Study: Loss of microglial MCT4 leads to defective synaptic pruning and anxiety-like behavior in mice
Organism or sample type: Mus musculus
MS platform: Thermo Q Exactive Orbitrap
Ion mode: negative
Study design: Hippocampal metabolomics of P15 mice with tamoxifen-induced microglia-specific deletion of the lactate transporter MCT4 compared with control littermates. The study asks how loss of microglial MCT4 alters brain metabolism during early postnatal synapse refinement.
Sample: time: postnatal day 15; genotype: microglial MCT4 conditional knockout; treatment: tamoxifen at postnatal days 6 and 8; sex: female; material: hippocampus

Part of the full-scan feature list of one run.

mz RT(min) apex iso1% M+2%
227.067 0.98 1.4e4 - -
117.018 0.98 1.4e4 - -
99.924 0.98 1.1e4 - -
184.937 0.98 1.1e4 - -
98.970 0.98 1.0e4 - -
96.983 0.98 7.2e3 - -
342.087 0.98 7.0e3 - -
94.003 0.98 6.7e3 - -
178.902 0.98 6.3e3 - -
131.045 0.98 5.7e3 - -
96.965 0.98 5.0e3 - -
80.000 0.98 4.5e3 - -
93.000 0.98 4.2e3 - -
175.963 0.98 3.7e3 - -
134.972 0.99 3.9e4 - -
162.892 0.99 3.8e4 - -
152.926 0.99 3.2e4 - -
282.084 0.99 1.8e4 - -
112.039 0.99 1.2e4 - -
99.990 0.99 7.7e3 - -
178.061 0.99 7.2e3 - -
363.034 0.99 7.0e3 - -
137.936 0.99 4.7e3 - -
169.086 0.99 3.7e3 - -
129.029 0.99 1.5e4 - -
164.894 0.99 1.5e4 - -
157.061 0.99 8.9e3 - -
79.029 0.99 7.2e3 - -
155.070 0.99 6.0e3 - -
150.030 0.99 5.5e3 - -
137.890 0.99 5.1e3 - -
93.008 1.00 1.3e4 - -
94.028 1.00 1.0e4 - -
96.019 1.00 7.9e3 - -
96.008 1.01 1.9e4 - -
72.992 1.02 2.6e4 - -
134.035 1.02 2.4e4 - -
119.024 1.02 8.8e3 - -
202.003 1.02 8.1e3 - -
111.055 1.02 8.1e3 - -
214.896 1.02 7.1e3 - -
162.066 1.02 6.4e3 - -
133.039 1.02 6.0e3 - -
128.045 1.02 4.9e3 - -
166.956 1.02 4.0e3 - -
91.029 1.03 7.2e4 - -
107.024 1.03 4.7e4 - -
95.979 1.03 4.2e4 - -
76.968 1.03 3.5e4 - -
108.019 1.03 3.2e4 - -
121.039 1.03 3.1e4 - -
150.937 1.03 3.0e4 - -
174.946 1.03 2.1e4 - -
114.018 1.03 2.0e4 - -
148.050 1.03 1.9e4 - -
164.938 1.03 1.8e4 - -
139.050 1.03 1.5e4 - -
158.892 1.03 1.5e4 - -
88.986 1.03 1.1e4 - -
107.035 1.03 1.1e4 - -
84.019 1.03 9.9e3 - -
81.044 1.03 8.5e3 - -
196.901 1.03 8.5e3 - -
110.023 1.03 8.4e3 - -
164.045 1.03 8.4e3 - -
183.909 1.03 8.4e3 - -
241.059 1.03 7.6e3 - -
166.061 1.03 7.5e3 - -
134.046 1.04 8.9e4 - -
92.024 1.04 8.0e4 - -
168.948 1.04 5.6e4 - -
122.035 1.04 4.3e4 - -
136.050 1.04 3.9e4 - -
118.925 1.04 3.6e4 - -
125.034 1.04 3.5e4 - -
137.034 1.04 2.0e4 - -
100.002 1.04 1.6e4 - -
180.921 1.04 1.5e4 - -
155.045 1.04 1.1e4 - -
200.968 1.04 1.0e4 - -
166.983 1.04 8.7e3 - -
151.050 1.04 7.4e3 - -
163.061 1.04 6.8e3 - -
149.046 1.04 6.7e3 - -
146.035 1.04 5.4e3 - -
258.922 1.04 5.3e3 - -
137.046 1.04 5.1e3 - -
248.960 1.04 4.7e3 - -
213.185 1.04 3.6e3 - -
160.050 1.04 3.5e3 - -
98.034 1.05 1.5e4 - -
147.044 1.05 8.4e3 - -
141.066 1.05 7.5e3 - -
320.062 1.05 6.9e3 - -
175.061 1.05 5.2e3 - -
190.930 1.05 4.7e3 - -
140.045 1.06 1.6e4 - -
150.066 1.06 1.1e4 - -
152.045 1.06 1.1e4 - -
124.014 1.06 1.1e4 - -
